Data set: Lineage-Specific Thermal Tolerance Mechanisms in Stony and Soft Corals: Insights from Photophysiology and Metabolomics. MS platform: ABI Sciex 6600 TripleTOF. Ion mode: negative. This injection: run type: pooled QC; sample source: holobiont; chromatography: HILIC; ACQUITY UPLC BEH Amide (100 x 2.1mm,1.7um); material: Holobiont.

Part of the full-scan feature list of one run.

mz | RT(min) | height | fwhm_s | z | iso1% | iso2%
386.086 | 4.08 | 1.5e6 | 3 | - | - | -
413.105 | 4.08 | 1.0e6 | 5 | - | - | -
99.020 | 4.11 | 1.1e7 | 4 | - | - | -
183.016 | 4.15 | 1.4e6 | 5 | - | - | -
106.041 | 4.16 | 9.8e6 | 5 | - | - | -
169.062 | 4.16 | 3.0e6 | 5 | - | - | -
311.074 | 4.16 | 8.5e5 | 5 | - | - | -
224.033 | 4.17 | 1.3e7 | 3 | - | - | -
226.030 | 4.17 | 4.1e6 | 3 | - | - | -
120.009 | 4.17 | 3.5e6 | 3 | - | - | -
166.051 | 4.17 | 1.8e6 | 3 | - | - | -
78.919 | 4.17 | 1.7e6 | 6 | - | - | -
80.917 | 4.17 | 1.7e6 | 3 | - | - | -
294.073 | 4.17 | 7.9e5 | 9 | - | - | -
223.036 | 4.17 | 6.7e5 | 10 | - | - | -
82.041 | 4.18 | 5.5e6 | 5 | - | - | -
116.929 | 4.20 | 3.2e6 | 8 | - | - | -
96.057 | 4.20 | 1.1e6 | 183 | - | - | -
98.025 | 4.22 | 3.7e6 | 29 | - | - | -
161.036 | 4.22 | 7.5e5 | 13 | - | - | -
217.047 | 4.23 | 8.1e5 | 3 | - | - | -
124.004 | 4.24 | 9.1e5 | 4 | - | - | -
303.233 | 4.24 | 6.6e5 | 4 | - | - | -
486.250 | 4.25 | 3.0e6 | 7 | 1 | 25 | -
124.004 | 4.27 | 1.2e6 | 3 | - | - | -
167.013 | 4.28 | 1.2e6 | 6 | - | - | -
98.025 | 4.29 | 6.0e6 | 14 | - | - | -
227.006 | 4.29 | 4.6e6 | 3 | - | - | -
140.010 | 4.29 | 1.4e6 | 3 | - | - | -
122.976 | 4.29 | 1.2e6 | 67 | - | - | -
259.013 | 4.29 | 7.1e5 | 3 | - | - | -
82.041 | 4.31 | 5.4e6 | 4 | - | - | -
194.906 | 4.31 | 2.5e6 | 13 | - | - | -
109.041 | 4.31 | 2.5e6 | 13 | - | - | -
256.059 | 4.31 | 9.5e5 | 3 | - | - | -
87.020 | 4.32 | 5.3e6 | 9 | - | - | -
82.041 | 4.34 | 5.5e6 | 7 | - | - | -
294.930 | 4.35 | 1.4e6 | 4 | - | - | -
151.015 | 4.36 | 3.0e6 | 10 | - | - | -
94.030 | 4.36 | 2.2e6 | 10 | - | - | -
124.004 | 4.36 | 1.2e6 | 5 | - | - | -
168.015 | 4.37 | 8.9e5 | 95 | - | - | -
164.072 | 4.39 | 7.8e5 | 12 | - | - | -
333.050 | 4.40 | 1.5e7 | 4 | 1 | 9 | 3
168.034 | 4.40 | 1.7e6 | 4 | - | - | -
99.020 | 4.43 | 1.1e7 | 7 | - | - | -
116.929 | 4.43 | 5.2e6 | 7 | - | - | -
152.996 | 4.43 | 1.5e6 | 5 | - | - | -
87.020 | 4.45 | 4.5e6 | 5 | - | - | -
156.067 | 4.46 | 7.6e5 | 7 | - | - | -
301.027 | 4.47 | 1.0e6 | 48 | - | - | -
218.103 | 4.47 | 8.4e5 | 6 | - | - | -
78.919 | 4.48 | 1.0e6 | 5 | - | - | -
80.917 | 4.48 | 9.3e5 | 11 | - | - | -
224.033 | 4.49 | 2.4e6 | 7 | - | - | -
255.822 | 4.49 | 8.6e5 | 4 | - | - | -
257.819 | 4.49 | 8.3e5 | 5 | - | - | -
82.041 | 4.50 | 5.8e6 | 6 | - | - | -
162.839 | 4.50 | 5.5e6 | 9 | - | - | -
87.020 | 4.50 | 4.8e6 | 7 | - | - | -
120.057 | 4.50 | 2.3e6 | 107 | - | - | -
164.836 | 4.50 | 1.7e6 | 8 | - | - | -
130.087 | 4.50 | 1.2e6 | 17 | - | - | -
226.030 | 4.50 | 8.4e5 | 7 | - | - | -
99.020 | 4.51 | 1.1e7 | 5 | - | - | -
98.025 | 4.51 | 4.0e6 | 24 | - | - | -
112.015 | 4.51 | 3.7e6 | 11 | - | - | -
169.062 | 4.51 | 1.8e6 | 4 | - | - | -
89.024 | 4.51 | 1.3e6 | 24 | - | - | -
184.073 | 4.51 | 1.0e6 | 7 | - | - | -
174.044 | 4.51 | 1.0e6 | 28 | - | - | -
157.062 | 4.51 | 8.0e5 | 3 | - | - | -
223.028 | 4.53 | 1.5e6 | 3 | - | - | -
175.025 | 4.53 | 1.2e6 | 6 | - | - | -
441.018 | 4.53 | 1.1e6 | 27 | - | - | -
300.049 | 4.53 | 9.0e5 | 3 | - | - | -
202.108 | 4.53 | 7.2e5 | 3 | - | - | -
341.999 | 4.54 | 1.4e6 | 30 | - | - | -
160.842 | 4.55 | 6.2e6 | 9 | - | - | -
240.088 | 4.55 | 1.2e6 | 11 | - | - | -
91.030 | 4.56 | 1.1e7 | 7 | - | - | -
181.048 | 4.56 | 4.8e6 | 4 | - | - | -
222.052 | 4.56 | 4.7e6 | 3 | 1 | 10 | -
112.015 | 4.56 | 4.2e6 | 3 | - | - | -
138.042 | 4.56 | 2.7e6 | 4 | - | - | -
109.041 | 4.56 | 2.5e6 | 99 | - | - | -
260.024 | 4.56 | 2.5e6 | 7 | 1 | 13 | -
501.027 | 4.56 | 1.6e6 | 27 | 1 | 49 | 36
96.020 | 4.56 | 1.5e6 | 13 | - | - | -
120.009 | 4.56 | 1.5e6 | 11 | - | - | -
164.021 | 4.56 | 6.7e5 | 5 | - | - | -
139.026 | 4.57 | 6.0e6 | 6 | 1 | 5 | -
186.008 | 4.57 | 2.7e6 | 30 | - | - | -
345.034 | 4.57 | 1.8e6 | 26 | - | - | -
220.996 | 4.57 | 1.7e6 | 26 | - | - | -
326.022 | 4.57 | 1.3e6 | 26 | - | - | -
282.005 | 4.57 | 1.0e6 | 7 | - | - | -
219.007 | 4.57 | 9.3e5 | 25 | - | - | -
188.005 | 4.57 | 8.8e5 | 26 | - | - | -
195.811 | 4.58 | 1.5e7 | 11 | 1 | 3 | -
